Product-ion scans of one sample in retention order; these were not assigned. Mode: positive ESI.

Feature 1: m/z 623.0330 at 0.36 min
strong (>30%): 167.062 328.908 393.960 458.025 475.988 477.993 540.013 541.004 558.038 559.016 623.035

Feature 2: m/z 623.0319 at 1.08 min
strong (>30%): 230.963 234.003 256.108 287.947 292.917 298.870 333.191 354.936 370.986 392.057 408.964 415.973 438.954 455.995 456.978 457.990 464.964 471.079 474.048 477.988 480.920 488.975 525.371 539.910 539.992 541.012 558.019 566.423

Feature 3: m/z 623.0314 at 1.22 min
strong (>30%): 105.984 168.004 268.933 273.937 308.927 319.082 331.947 350.110 374.983 392.990 407.895 413.975 415.948 437.007 448.262 455.978 474.351 475.981 477.984 478.804 507.957 513.028 540.006 541.029 544.544 558.018 561.923 623.028

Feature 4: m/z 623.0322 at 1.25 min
strong (>30%): 136.995 287.947 290.926 291.936 308.050 313.774 367.833 380.019 395.955 409.885 413.970 415.963 451.014 477.973 490.906 502.176 503.968 540.003 623.025
medium (5-30%): 237.060 292.811 351.886 393.965 413.014 420.799 439.933 446.781 539.683

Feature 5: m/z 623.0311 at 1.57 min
strong (>30%): 115.032 167.999 201.045 253.142 309.969 331.953 358.898 365.124 415.962 422.910 432.940 455.979 456.965 462.985 501.864 540.006 548.182 558.007 573.251 620.137 623.033
medium (5-30%): 248.109 310.946 374.797 393.976 478.904 531.705 558.065

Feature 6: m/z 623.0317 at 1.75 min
strong (>30%): 191.956 238.185 275.961 291.002 302.985 320.982 331.966 354.016 384.926 390.256 393.963 397.928 413.275 415.993 416.959 425.962 434.290 455.993 460.935 471.520 477.986 483.391 484.345 504.916 540.008 558.012 559.014 623.030

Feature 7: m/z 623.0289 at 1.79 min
strong (>30%): 239.988 290.926 291.109 291.944 296.921 327.852 349.976 353.959 377.917 378.923 387.715 393.005 395.955 398.931 403.810 445.097 450.993 456.009 462.421 499.942 510.154 513.068 540.003 540.265 558.023 596.276 620.607 623.031

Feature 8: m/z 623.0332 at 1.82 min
strong (>30%): 108.935 157.062 271.023 312.937 330.941 331.943 350.945 351.958 397.880 399.055 408.888 411.964 413.972 415.981 416.954 418.889 428.814 450.989 455.997 475.153 477.852 540.000 540.996 542.973 558.010 559.006 621.247 623.039

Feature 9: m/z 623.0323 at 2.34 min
strong (>30%): 125.989 289.938 295.194 314.924 325.008 338.857 372.059 390.382 391.970 395.955 402.936 413.968 416.963 426.779 448.064 454.343 464.999 475.990 477.983 478.017 480.032 493.421 499.001 540.010 540.082 558.017 564.641 623.036

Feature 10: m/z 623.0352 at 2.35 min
strong (>30%): 125.992 168.033 206.971 232.925 291.935 313.198 350.997 351.957 353.965 355.997 373.970 405.078 415.969 416.951 435.986 444.424 456.873 462.952 476.038 477.989 478.913 489.939 490.965 530.845 540.002 558.020 558.123 623.030

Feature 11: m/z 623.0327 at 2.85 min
strong (>30%): 60.889 140.111 167.940 233.985 250.115 292.931 308.682 347.930 390.468 390.908 409.068 413.277 415.961 431.973 438.809 468.860 477.013 477.981 478.904 480.002 488.848 510.308 514.957 521.224 540.004 541.004 560.402 623.036

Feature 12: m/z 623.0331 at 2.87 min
strong (>30%): 167.111 288.008 319.082 332.987 346.863 351.961 361.937 396.474 407.919 414.255 439.379 459.971 474.888 477.014 479.997 490.956 493.015 520.802 528.922 539.996 558.021
medium (5-30%): 284.155 329.951 379.860 413.985 559.029 617.274 623.040

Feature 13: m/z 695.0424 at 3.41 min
strong (>30%): 156.008 271.031 597.016
medium (5-30%): 66.981 137.128 158.015 179.967 293.015 346.009 394.967 401.029 402.039 407.209 470.217 494.756 542.904 544.948 555.983 560.897 565.067 579.006 579.019 580.003 618.979 619.990 620.995 659.399 664.898

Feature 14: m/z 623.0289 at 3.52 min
strong (>30%): 119.130 183.071 214.215 216.145 234.983 272.977 308.959 312.969 328.778 331.321 351.965 352.943 364.039 403.910 413.995 432.006 437.951 442.853 449.041 450.994 455.980 457.064 459.085 476.003 520.149 532.986 540.008 623.030

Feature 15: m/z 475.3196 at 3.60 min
strong (>30%): 134.992 136.934 167.013 175.033 193.991 204.047 234.965 243.010 251.881 261.146 271.966 272.928 274.958 292.968 295.187 302.940 309.028 310.953 324.020 327.986 329.839 334.218 341.239 344.896 349.010 388.381 392.994 452.092

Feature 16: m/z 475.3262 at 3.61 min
strong (>30%): 475.322
medium (5-30%): 184.916 206.957 210.948 212.151 224.040 255.021 262.987 281.033 283.063 286.865 298.898 298.948 298.977 313.197 315.213 317.175 320.918 326.027 330.977 331.140 334.989 340.014 342.858 368.105 409.012 433.279 435.936

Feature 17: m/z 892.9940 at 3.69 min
strong (>30%): 156.013 285.021 307.005 328.987 484.977 624.996 625.993 626.985
medium (5-30%): 195.048 287.016 340.971 377.000 468.474 475.468 483.484 483.681 483.982 531.939 552.946 603.837 608.986 627.057 627.982 628.975 646.977 652.963 684.952 698.930

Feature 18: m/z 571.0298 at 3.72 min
strong (>30%): 156.013 285.022 287.017
medium (5-30%): 92.053 108.046 110.064 131.012 132.011 155.978 157.018 158.011 175.047 181.780 253.032 253.902 285.133 285.242 286.020 288.021 289.009 321.959 337.936 352.988 358.990 377.007 387.978 439.022 508.940

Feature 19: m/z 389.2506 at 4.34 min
strong (>30%): 389.251
medium (5-30%): 115.035 148.958 149.025 150.030 157.015 188.054 189.050 191.961 223.026 223.068 234.989 251.078 256.939 284.004 296.840 313.208 332.389 333.078 333.935 334.051 352.014 355.000 355.038 357.277 368.028 385.046 387.230

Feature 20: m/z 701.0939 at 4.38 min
strong (>30%): 333.063 355.042
medium (5-30%): 157.077 193.087 245.100 311.079 312.093 324.044 333.822 334.064 356.045 357.046 385.045 386.038 388.063 389.161 391.158 391.222 425.010 461.028 503.045 514.100 533.444 659.102 661.096 662.116 663.106 681.100

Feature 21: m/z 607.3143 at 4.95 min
strong (>30%): 278.189
medium (5-30%): 117.070 136.084 163.007 175.083 179.082 210.965 233.130 233.173 234.136 276.261 279.192
weak (<5%): 105.069 119.923 189.066 204.092 205.095 235.135 382.989 430.931 477.100

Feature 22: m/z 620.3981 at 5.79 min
strong (>30%): 112.991 125.994 157.132 219.019 269.931 291.945 330.793 351.956 382.951 389.056 393.878 398.960 410.884 412.958 420.894 422.106 424.978 425.859 445.934 465.046 471.516 474.001 485.908 540.002 563.065 586.811 618.333 620.407

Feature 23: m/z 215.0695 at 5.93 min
strong (>30%): 184.111 212.107 213.110
medium (5-30%): 82.983 84.997 100.989 103.011 105.073 135.042 141.057 154.067 157.089 163.200 167.075 168.078 170.012 184.149 185.112 185.131 196.109 213.148

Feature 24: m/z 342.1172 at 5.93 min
strong (>30%): 268.097 328.104 342.119
medium (5-30%): 98.983 129.019 172.110 183.176 240.241 246.044 267.090 269.099 276.094 278.102 292.089 296.093 298.085 304.100 305.083 305.203 314.042 314.086 319.095 322.932 332.969 333.113 333.150 334.095 340.124

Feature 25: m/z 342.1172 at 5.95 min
strong (>30%): 268.097 328.099
medium (5-30%): 240.065 269.100 276.089 286.106 292.087 306.107 314.086 316.085 319.092 326.042 333.112 334.098 342.116
weak (<5%): 280.062 305.083 335.099

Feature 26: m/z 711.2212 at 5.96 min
strong (>30%): 268.096 314.138 398.091 416.102
medium (5-30%): 269.097 336.121 337.120 399.093 417.103 418.106 711.222

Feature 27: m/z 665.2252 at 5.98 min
strong (>30%): 352.094
medium (5-30%): 336.117 353.096 354.093 373.152 426.704
weak (<5%): 342.114 390.101 457.072 461.071

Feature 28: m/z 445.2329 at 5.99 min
strong (>30%): 268.095 336.122
medium (5-30%): 130.158 133.070 146.051 187.071 207.962 217.794 240.069 268.157 269.101 276.086 295.102 298.067 299.080 316.082 319.084 334.091 378.007 384.158 385.097 387.038 388.102 398.082 408.144 416.107 418.108 427.062

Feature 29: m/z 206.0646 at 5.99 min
strong (>30%): 91.050 103.005 118.039 121.159 130.898 156.082 173.129 184.112 184.929 185.115 186.129
medium (5-30%): 148.091 153.057

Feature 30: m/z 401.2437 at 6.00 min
strong (>30%): 268.096
medium (5-30%): 269.099 286.107

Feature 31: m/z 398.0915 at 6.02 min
strong (>30%): 268.096
medium (5-30%): 159.986 178.990 240.066 258.079 268.030 276.088 280.064 286.110 294.103 298.079 316.084 316.146 333.111 334.098 335.094 336.118 337.125 338.126 346.096 363.110 371.059 371.093 378.080 398.095
weak (<5%): 292.085 300.097 335.907

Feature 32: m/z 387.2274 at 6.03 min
strong (>30%): 268.098
medium (5-30%): 143.092 155.970 165.077 186.911 192.957 212.104 239.884 245.228 253.076 256.945 262.874 266.107 266.315 269.096 286.101 289.109 314.088 315.146 324.335 328.098 363.087

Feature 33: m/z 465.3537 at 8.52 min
strong (>30%): 465.354
medium (5-30%): 87.043 96.093 98.103 111.122 135.001 138.968 176.065 190.013 198.967 239.148 242.960 271.242 274.150 278.211 293.104 298.774 299.055 311.279 325.158 327.161 351.826 355.078 372.752 407.248 443.702 450.343 463.300

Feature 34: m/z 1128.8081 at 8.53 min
strong (>30%): 465.353
medium (5-30%): 204.069 211.164 270.931 277.117 306.075 349.883 353.267 407.176 464.325 465.130 465.411 466.353 466.444 467.251 467.352 468.980 538.372 609.377 611.774 648.877 682.807 767.073 770.904 904.903 950.905 999.099 1060.539

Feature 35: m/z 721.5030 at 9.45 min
strong (>30%): 551.326 607.381 685.434
medium (5-30%): 117.093 157.079 175.133 200.121 209.112 210.054 241.068 274.233 274.951 301.201 350.221 383.982 395.259 419.360 429.291 467.205 485.329 495.266 510.870 552.329 559.310 577.521 663.457 664.461 686.432

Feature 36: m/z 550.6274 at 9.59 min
strong (>30%): 550.625
medium (5-30%): 81.032 85.101 87.045 109.098 157.084 177.114 198.864 235.025 254.151 273.207 285.822 297.212 305.168 325.875 335.214 335.298 339.296 353.925 399.722 429.287 491.158 491.400 499.457 510.985 547.302 547.865 548.307

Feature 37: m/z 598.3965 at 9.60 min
strong (>30%): 598.395
medium (5-30%): 89.060 107.104 111.118 117.093 125.134 133.086 134.095 144.083 157.082 161.101 175.104 177.130 205.105 221.140 284.822 284.983 316.280 327.198 396.268 402.290 425.399 511.220 529.005 529.997 595.171 595.385 596.389

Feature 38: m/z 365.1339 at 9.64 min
strong (>30%): 103.017 164.931 184.886 208.943 228.093 267.282 286.078 310.228 349.370 350.322 355.438 359.045 363.265

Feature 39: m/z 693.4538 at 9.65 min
strong (>30%): 693.455
medium (5-30%): 125.098 197.127 211.088 227.126 339.333 437.211 438.219 495.119 505.350 506.356 506.396 551.499 564.363 691.445 691.498 691.519
weak (<5%): 71.033 82.013 147.108 172.972 218.152 381.249 507.336 530.099 550.476 573.391 607.946

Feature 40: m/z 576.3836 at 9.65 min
strong (>30%): 177.117 576.386
medium (5-30%): 56.948 88.113 89.059 97.100 117.089 133.086 144.076 148.931 188.095 210.118 243.150 246.940 255.202 259.168 325.091 351.254 360.260 380.283 419.386 476.836 515.373 562.466 573.362 573.429 573.443 573.503

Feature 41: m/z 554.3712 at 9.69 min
strong (>30%): 551.633 554.372
medium (5-30%): 87.049 144.078 158.088 166.089 177.035 177.114 188.100 215.150 222.139 223.092 231.205 283.181 339.399 403.308 415.276 417.747 466.299 472.081 517.446 519.062 536.493 537.313 543.404 551.332 552.350 552.391

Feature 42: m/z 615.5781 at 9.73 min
strong (>30%): 615.575
medium (5-30%): 117.092 133.088 166.084 219.059 233.179 242.848 268.837 279.236 297.953 317.188 329.242 331.226 357.159 382.977 391.162 396.334 429.287 439.690 451.266 459.296 479.325 493.278 519.409 551.369 612.924 613.425 613.505

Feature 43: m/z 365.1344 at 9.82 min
strong (>30%): 183.155 184.889 227.130 249.109 261.146 312.129 326.339 327.309 349.327 363.076 363.292

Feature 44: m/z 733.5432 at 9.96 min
strong (>30%): 733.542
medium (5-30%): 153.131 157.099 176.065 176.142 216.139 231.162 235.132 251.187 255.148 365.184 378.954 380.243 467.204 473.230 517.386 517.970 520.770 549.281 569.325 593.537 658.892 659.438 663.453 673.546 688.447 731.475 731.589

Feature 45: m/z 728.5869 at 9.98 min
strong (>30%): 685.433 686.436
medium (5-30%): 117.091 133.088 177.114 337.107 685.569 687.443
weak (<5%): 125.132 178.116 428.315 591.457 608.480

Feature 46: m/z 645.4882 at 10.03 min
strong (>30%): 645.489
medium (5-30%): 87.049 151.054 161.083 220.040 224.968 233.175 254.141 265.911 273.186 309.191 329.812 331.153 343.132 421.234 423.272 491.143 548.468 559.459 592.407 641.926 642.595 642.919 643.429 643.535
weak (<5%): 117.051 260.859 311.120

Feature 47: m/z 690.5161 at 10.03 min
strong (>30%): 176.115 470.409 687.435 690.519
medium (5-30%): 93.085 107.085 177.119 192.892 203.144 216.922 233.166 234.175 242.275 259.090 265.244 277.206 314.270 337.181 467.202 516.693 517.398 549.479 550.453 551.496 580.354 595.411 675.614 688.449

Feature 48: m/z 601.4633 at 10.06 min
strong (>30%): 601.463
medium (5-30%): 111.042 111.120 118.998 138.902 145.096 205.201 207.180 219.092 227.068 235.099 265.264 297.165 300.819 327.144 356.946 358.157 434.368 457.407 459.378 485.403 501.406 540.289 543.459 557.385 561.372 598.894 599.391

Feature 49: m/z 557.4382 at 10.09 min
strong (>30%): 557.439
medium (5-30%): 89.062 167.044 285.141 371.170 554.339
weak (<5%): 101.093 131.066 133.081 168.177 181.078 205.153 219.166 220.147 242.285 249.257 271.154 284.818 285.812 313.190 324.793 418.393 435.948 476.953 515.305 515.354 554.371 554.882

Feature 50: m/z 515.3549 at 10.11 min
strong (>30%): 513.412 515.357
medium (5-30%): 123.109 144.085 165.087 175.086 179.069 185.895 190.900 195.164 226.008 228.228 231.065 232.749 237.161 274.263 283.265 299.713 327.186 349.184 415.810 426.790 429.287 471.347 482.377 505.183 513.333 513.512

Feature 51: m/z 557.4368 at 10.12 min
strong (>30%): 557.438
medium (5-30%): 86.098 130.158 209.104 219.112 241.108 297.099 301.129 310.837 312.300 442.292 538.335 555.382 555.418
weak (<5%): 121.064 133.093 184.975 242.818 245.150 284.818 300.291 315.103 326.698 348.672 363.348 386.979 503.892 554.581

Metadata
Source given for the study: Homo sapiens
Mass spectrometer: maXis
Study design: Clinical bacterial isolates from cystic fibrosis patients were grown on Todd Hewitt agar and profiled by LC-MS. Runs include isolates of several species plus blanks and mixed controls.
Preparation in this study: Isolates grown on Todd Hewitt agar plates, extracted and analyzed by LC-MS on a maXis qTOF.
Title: CF Strains Todd Hewitt Agar
